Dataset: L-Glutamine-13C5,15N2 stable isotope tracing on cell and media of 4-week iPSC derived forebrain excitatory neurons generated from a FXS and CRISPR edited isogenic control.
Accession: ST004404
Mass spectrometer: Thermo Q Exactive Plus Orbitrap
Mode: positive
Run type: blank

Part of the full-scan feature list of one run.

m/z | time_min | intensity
88.076 | 3.76 | 3.7e6
74.097 | 3.81 | 4.5e6
168.066 | 3.83 | 5.0e7
150.055 | 3.86 | 4.8e7
123.055 | 3.86 | 1.9e6
116.071 | 3.88 | 1.5e6
167.082 | 3.88 | 1.0e6
234.133 | 3.95 | 2.0e6
74.097 | 3.98 | 4.5e6
113.108 | 3.98 | 2.6e6
150.112 | 4.02 | 2.1e6
72.081 | 4.05 | 1.4e6
74.097 | 4.07 | 4.4e6
171.113 | 4.07 | 2.0e6
335.106 | 4.15 | 4.3e6
113.108 | 4.24 | 2.7e6
88.076 | 4.27 | 3.7e6
131.118 | 4.27 | 1.8e6
114.092 | 4.29 | 1.0e6
113.108 | 4.31 | 2.5e6
136.062 | 4.31 | 1.1e6
251.069 | 4.34 | 7.0e6
305.124 | 4.39 | 2.6e7
242.100 | 4.44 | 2.4e6
220.118 | 4.46 | 5.3e7
113.108 | 4.46 | 2.8e6
171.113 | 4.46 | 2.6e6
136.062 | 4.46 | 2.2e6
202.107 | 4.46 | 2.0e6
290.123 | 4.46 | 2.0e6
74.097 | 4.48 | 5.4e6
111.092 | 4.48 | 1.5e6
245.095 | 4.51 | 1.2e6
310.128 | 4.53 | 1.4e7
423.206 | 4.58 | 2.0e6
115.087 | 4.60 | 9.6e5
114.066 | 4.63 | 1.0e6
353.116 | 4.68 | 4.3e7
309.127 | 4.68 | 5.4e6
375.098 | 4.68 | 2.1e6
160.043 | 4.68 | 1.4e6
72.081 | 4.68 | 1.3e6
350.121 | 4.70 | 1.2e7
167.090 | 4.72 | 1.4e7
366.095 | 4.72 | 1.3e6
328.139 | 4.77 | 8.3e7
208.097 | 4.77 | 1.9e6
166.086 | 4.79 | 2.2e8
120.081 | 4.79 | 1.6e8
103.055 | 4.79 | 9.7e6
144.081 | 4.79 | 5.6e6
171.113 | 4.79 | 2.9e6
172.106 | 4.79 | 2.8e6
149.060 | 4.79 | 2.3e6
91.055 | 4.79 | 1.2e6
131.049 | 4.82 | 1.7e6
207.113 | 4.82 | 1.6e6
107.049 | 4.82 | 1.5e6
72.081 | 4.82 | 1.4e6
118.065 | 4.84 | 4.5e6
126.101 | 4.84 | 2.0e6
190.086 | 4.84 | 1.9e6
166.080 | 4.84 | 1.6e6
120.085 | 4.86 | 1.2e6
294.168 | 4.91 | 1.6e6
276.144 | 4.94 | 1.0e8
230.139 | 4.94 | 3.3e6
248.149 | 4.94 | 2.4e6
294.154 | 4.98 | 3.4e8
330.059 | 4.98 | 3.0e8
659.112 | 4.98 | 8.0e6
258.133 | 4.98 | 4.0e6
371.086 | 4.98 | 3.7e6
551.168 | 4.98 | 1.2e6
294.141 | 5.03 | 2.0e6
330.043 | 5.03 | 1.9e6
174.112 | 5.05 | 3.4e6
128.107 | 5.05 | 1.4e6
541.148 | 5.05 | 9.7e5
214.144 | 5.08 | 2.4e6
240.123 | 5.08 | 2.2e6
136.062 | 5.10 | 3.1e6
210.113 | 5.12 | 1.6e6
86.097 | 5.15 | 2.5e7
88.076 | 5.15 | 3.9e6
253.085 | 5.15 | 1.7e6
169.097 | 5.15 | 1.5e6
152.071 | 5.15 | 1.1e6
212.095 | 5.17 | 1.6e7
162.022 | 5.17 | 1.1e6
222.116 | 5.20 | 7.1e6
116.071 | 5.20 | 1.7e6
72.081 | 5.20 | 1.5e6
104.071 | 5.20 | 1.3e6
132.096 | 5.22 | 1.5e6
316.136 | 5.24 | 9.1e6
171.113 | 5.24 | 3.3e6
235.075 | 5.24 | 1.5e6
132.102 | 5.27 | 2.6e8
86.097 | 5.27 | 9.4e7
312.111 | 5.27 | 9.2e6
87.100 | 5.27 | 5.4e6
294.100 | 5.27 | 3.0e6
221.092 | 5.27 | 2.4e6
203.081 | 5.27 | 1.4e6
554.236 | 5.27 | 1.0e6
173.128 | 5.29 | 3.4e6
568.159 | 5.29 | 2.2e6
532.253 | 5.29 | 2.0e6
139.119 | 5.29 | 1.6e6
297.159 | 5.29 | 1.2e6
284.164 | 5.41 | 9.7e6
460.215 | 5.41 | 1.1e6
86.097 | 5.43 | 2.2e7
239.082 | 5.46 | 5.1e6
239.075 | 5.46 | 2.2e6
239.118 | 5.48 | 1.2e7
450.193 | 5.48 | 1.2e6
239.096 | 5.50 | 1.9e7
477.205 | 5.53 | 6.7e8
715.303 | 5.53 | 4.0e7
239.093 | 5.53 | 2.0e7
239.086 | 5.53 | 5.0e6
238.987 | 5.53 | 2.8e6
88.076 | 5.53 | 1.9e6
79.478 | 5.53 | 1.8e6
481.196 | 5.53 | 1.2e6
953.402 | 5.55 | 1.1e7
953.903 | 5.55 | 2.2e6
119.300 | 5.55 | 1.5e6
242.098 | 5.55 | 9.7e5
239.106 | 5.57 | 2.6e9
370.200 | 5.57 | 2.2e7
240.104 | 5.57 | 1.4e7
131.118 | 5.57 | 5.0e6
99.091 | 5.57 | 2.5e6
152.037 | 5.57 | 1.7e6
221.095 | 5.57 | 1.1e6
86.097 | 5.60 | 5.3e7
242.105 | 5.60 | 1.0e7
477.241 | 5.60 | 4.4e6
239.101 | 5.62 | 2.8e7
150.058 | 5.64 | 9.1e6
239.133 | 5.64 | 4.9e6
550.210 | 5.64 | 1.6e6
133.032 | 5.67 | 5.7e6
312.111 | 5.69 | 1.2e7
104.053 | 5.71 | 4.5e6
86.097 | 5.74 | 4.0e7
388.157 | 5.74 | 4.5e6
262.128 | 5.76 | 4.5e7
150.058 | 5.76 | 4.1e7
518.238 | 5.76 | 1.5e7
133.032 | 5.76 | 1.5e7
130.159 | 5.76 | 2.8e6
267.064 | 5.76 | 2.1e6
313.114 | 5.76 | 1.4e6
280.139 | 5.78 | 8.2e7
188.071 | 5.78 | 1.8e7
205.097 | 5.78 | 1.4e7
737.285 | 5.78 | 3.8e6
443.196 | 5.78 | 3.5e6
244.118 | 5.78 | 1.6e6
216.123 | 5.78 | 1.5e6
156.072 | 5.78 | 1.4e6
515.161 | 5.78 | 1.3e6
146.060 | 5.78 | 9.5e5
118.086 | 5.81 | 1.9e6
499.187 | 5.83 | 5.9e6
74.097 | 5.86 | 6.4e6
354.079 | 5.86 | 1.5e6
367.150 | 5.88 | 6.0e6
139.050 | 5.90 | 4.4e6
261.088 | 5.93 | 1.5e7
277.062 | 5.93 | 6.2e6
540.220 | 5.93 | 3.7e6
171.113 | 5.93 | 2.7e6
114.092 | 5.93 | 1.7e6
294.154 | 5.93 | 1.2e6
138.055 | 5.93 | 1.0e6
74.097 | 5.95 | 6.4e6
160.097 | 5.95 | 1.9e6
111.092 | 5.95 | 1.3e6
131.118 | 5.98 | 3.8e6
251.070 | 5.98 | 1.2e6
302.121 | 6.00 | 1.2e7
116.071 | 6.00 | 1.9e6
301.093 | 6.00 | 1.3e6
115.123 | 6.00 | 1.2e6
113.108 | 6.10 | 3.6e6
111.092 | 6.12 | 1.2e6
74.097 | 6.22 | 6.5e6
88.076 | 6.22 | 4.0e6
72.081 | 6.24 | 9.2e6
147.113 | 6.24 | 2.4e6
123.055 | 6.24 | 1.5e6
111.092 | 6.24 | 1.3e6
171.113 | 6.31 | 2.9e6
288.105 | 6.31 | 1.8e6
104.071 | 6.31 | 1.2e6
132.102 | 6.34 | 4.6e6
129.102 | 6.34 | 9.8e5
72.081 | 6.36 | 7.2e7
118.086 | 6.38 | 1.7e8
159.113 | 6.38 | 2.3e6
123.103 | 6.38 | 1.0e6
354.079 | 6.38 | 1.0e6
162.050 | 6.38 | 9.8e5
73.085 | 6.41 | 3.9e6
72.081 | 6.43 | 7.1e7
132.102 | 6.43 | 4.6e6
222.097 | 6.43 | 2.1e6
278.123 | 6.43 | 1.9e6
222.116 | 6.46 | 6.5e6
72.081 | 6.48 | 6.3e7
111.092 | 6.50 | 1.4e6
354.169 | 6.53 | 1.2e6
194.102 | 6.53 | 9.3e5
74.097 | 6.55 | 6.1e6
113.108 | 6.55 | 4.1e6
131.118 | 6.55 | 3.8e6
173.129 | 6.55 | 1.4e6
504.258 | 6.55 | 9.4e5
293.171 | 6.58 | 3.5e7
70.066 | 6.60 | 8.0e6
116.071 | 6.62 | 1.5e8
121.088 | 6.62 | 8.6e6
130.159 | 6.62 | 1.7e6
91.055 | 6.62 | 1.2e6
157.097 | 6.62 | 1.1e6
326.123 | 6.65 | 4.6e6
95.050 | 6.65 | 9.8e5
224.113 | 6.67 | 5.3e6
132.102 | 6.67 | 4.2e6
246.095 | 6.67 | 3.8e6
86.097 | 6.67 | 2.1e6
74.061 | 6.67 | 1.4e6
131.118 | 6.70 | 4.0e6
182.081 | 6.74 | 6.7e7
165.055 | 6.74 | 1.8e7
74.097 | 6.74 | 7.0e6
119.049 | 6.74 | 4.5e6
147.113 | 6.74 | 3.8e6
91.055 | 6.74 | 2.9e6
250.051 | 6.74 | 2.3e6
95.050 | 6.74 | 1.4e6
90.092 | 6.74 | 1.1e6
136.076 | 6.77 | 2.1e7
123.044 | 6.77 | 8.2e6
234.077 | 6.77 | 5.6e6
147.044 | 6.77 | 4.4e6
226.045 | 6.77 | 1.5e6
118.065 | 6.77 | 1.3e6
244.098 | 6.77 | 9.5e5
436.175 | 6.79 | 1.1e6
255.101 | 6.82 | 3.6e6
277.083 | 6.82 | 3.3e6
115.123 | 6.82 | 1.3e6
293.057 | 6.82 | 1.2e6
104.071 | 6.84 | 1.2e6
239.106 | 6.86 | 2.7e7
162.112 | 6.86 | 7.8e6
261.088 | 6.86 | 6.8e6
277.062 | 6.86 | 2.9e6
86.097 | 6.86 | 1.8e6
344.134 | 6.96 | 3.3e7
122.081 | 6.96 | 1.8e7
366.116 | 6.96 | 1.7e7
382.090 | 6.96 | 2.3e6
104.071 | 6.96 | 2.0e6
113.108 | 6.98 | 4.6e6
86.097 | 6.98 | 1.7e6
115.087 | 6.98 | 1.1e6
162.112 | 7.01 | 2.2e8
130.159 | 7.01 | 1.8e6
115.123 | 7.01 | 1.4e6
256.119 | 7.03 | 4.9e6
148.043 | 7.03 | 2.2e6
251.160 | 7.03 | 1.3e6
162.107 | 7.06 | 1.9e6
74.061 | 7.06 | 1.0e6
224.113 | 7.10 | 3.5e6
206.102 | 7.10 | 2.1e6
131.118 | 7.13 | 3.6e6
132.102 | 7.13 | 3.1e6
188.035 | 7.18 | 5.3e6
166.053 | 7.20 | 2.2e7
131.118 | 7.20 | 3.9e6
149.027 | 7.20 | 2.6e6
115.123 | 7.20 | 1.3e6
113.108 | 7.22 | 4.5e6
88.076 | 7.22 | 4.3e6
111.092 | 7.22 | 2.0e6
130.159 | 7.22 | 1.9e6
139.123 | 7.22 | 9.6e5
74.097 | 7.25 | 8.5e6
123.056 | 7.25 | 1.9e6
255.101 | 7.27 | 5.3e7
277.083 | 7.27 | 1.7e6
132.102 | 7.30 | 3.1e6
136.062 | 7.30 | 1.4e6
212.095 | 7.32 | 2.9e7
350.088 | 7.32 | 4.9e6
328.106 | 7.34 | 4.6e7
310.095 | 7.34 | 1.3e7
168.077 | 7.34 | 5.3e6
208.064 | 7.34 | 1.7e6
292.085 | 7.34 | 1.4e6
113.108 | 7.37 | 4.4e6
228.087 | 7.37 | 1.6e6
264.108 | 7.42 | 3.7e7
246.097 | 7.42 | 5.2e6
186.076 | 7.42 | 9.7e5
158.154 | 7.44 | 1.0e6
162.076 | 7.46 | 2.3e6
226.108 | 7.46 | 1.4e6
276.196 | 7.46 | 9.9e5
118.087 | 7.49 | 2.1e6
130.159 | 7.49 | 1.9e6
115.087 | 7.49 | 1.5e6
306.116 | 7.49 | 1.4e6
284.134 | 7.51 | 3.6e7
86.097 | 7.51 | 1.9e6
88.076 | 7.53 | 4.1e6
128.071 | 7.53 | 9.5e5
320.074 | 7.56 | 7.7e6
132.102 | 7.56 | 3.5e6
72.081 | 7.56 | 3.2e6
174.087 | 7.56 | 2.3e6
304.100 | 7.58 | 1.1e8
252.108 | 7.58 | 4.6e6
116.071 | 7.58 | 3.3e6
274.090 | 7.58 | 2.6e6
118.087 | 7.58 | 2.3e6
184.058 | 7.58 | 1.1e6
282.118 | 7.61 | 2.2e8
492.150 | 7.61 | 2.2e6
74.061 | 7.63 | 7.3e6
171.113 | 7.63 | 3.9e6
144.066 | 7.63 | 3.4e6
162.076 | 7.65 | 9.5e6
261.088 | 7.65 | 4.9e6
250.051 | 7.65 | 1.4e6
85.029 | 7.65 | 1.2e6
104.071 | 7.65 | 1.2e6
234.077 | 7.68 | 1.1e7
244.098 | 7.68 | 4.6e6
180.087 | 7.68 | 4.5e6
234.097 | 7.68 | 3.4e6
357.132 | 7.68 | 2.5e6
379.114 | 7.68 | 1.7e6
194.102 | 7.68 | 1.7e6
176.092 | 7.68 | 9.5e5
390.105 | 7.70 | 2.3e6
120.066 | 7.72 | 1.1e8
217.062 | 7.72 | 2.6e7
102.055 | 7.72 | 2.4e7
74.061 | 7.72 | 2.3e7
195.080 | 7.72 | 1.1e7
391.101 | 7.72 | 9.7e6
203.053 | 7.72 | 5.4e6
233.036 | 7.72 | 3.6e6
386.146 | 7.72 | 2.1e6
258.088 | 7.72 | 1.7e6
84.045 | 7.72 | 1.2e6
314.139 | 7.72 | 1.2e6
407.075 | 7.72 | 1.2e6
110.072 | 7.75 | 1.6e6
235.072 | 7.75 | 1.3e6
72.081 | 7.79 | 2.5e6
116.071 | 7.79 | 2.2e6
284.080 | 7.79 | 1.5e6
280.119 | 7.82 | 2.0e7
157.080 | 7.82 | 3.5e6
299.133 | 7.84 | 3.4e6
232.098 | 7.84 | 3.0e6
74.097 | 7.86 | 7.3e6
79.034 | 7.89 | 1.5e6
298.129 | 7.91 | 4.8e7
132.077 | 7.91 | 1.1e7
106.087 | 7.91 | 4.0e6
316.125 | 7.91 | 4.0e6
297.125 | 7.91 | 1.3e6
337.117 | 7.91 | 1.3e6
526.171 | 7.91 | 1.0e6
90.055 | 7.91 | 1.0e6
156.077 | 7.93 | 1.7e8
338.122 | 7.93 | 5.5e7
110.072 | 7.93 | 4.8e7
136.077 | 7.93 | 4.4e6
162.097 | 7.93 | 4.1e6
83.061 | 7.93 | 2.8e6
95.061 | 7.93 | 2.1e6
157.074 | 7.93 | 1.9e6
300.119 | 7.93 | 1.5e6
93.045 | 7.93 | 1.4e6
504.189 | 7.93 | 1.4e6
214.074 | 7.93 | 1.3e6
262.096 | 7.93 | 1.2e6
115.088 | 7.93 | 1.1e6
